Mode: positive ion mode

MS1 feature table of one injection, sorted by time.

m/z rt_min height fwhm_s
546.496 14.98 2.7e1 14
588.541 14.98 2.2e1 5
243.883 14.98 8.1e1 48
599.408 14.98 6.1e1 7
542.201 14.98 5.8e1 7
582.223 14.98 2.8e1 5
592.579 14.98 2.5e1 3
437.086 14.98 2.3e1 3
655.385 14.98 2.3e1 3
264.241 14.98 2.2e1 3
639.395 14.99 7.5e1 4
529.249 14.99 6.2e1 4
335.164 14.99 4.4e1 5
283.282 14.99 3.9e1 7
615.402 14.99 3.8e1 8
548.510 14.99 3.5e1 11
614.393 14.99 3.2e1 3
790.515 14.99 2.5e1 5
733.451 14.99 2.3e1 4
593.570 14.99 2.2e1 7
291.614 14.99 2.2e1 9
682.143 14.99 2.1e1 4
617.414 15.00 3.2e1 6
560.500 15.00 2.2e1 7
545.197 15.00 2.1e1 3
628.579 15.00 2.0e1 4
551.433 15.01 4.3e1 4
509.257 15.01 4.1e1 4
560.509 15.01 3.4e1 7
562.524 15.01 2.7e1 4
499.324 15.01 2.4e1 4
138.981 15.01 2.1e1 7
715.179 15.01 2.0e1 3
354.336 15.02 8.9e1 4
336.322 15.02 8.8e1 7
969.564 15.02 3.2e1 4
554.550 15.02 2.7e1 4
687.137 15.02 2.4e1 10
578.558 15.03 3.6e1 9
548.517 15.03 3.2e1 4
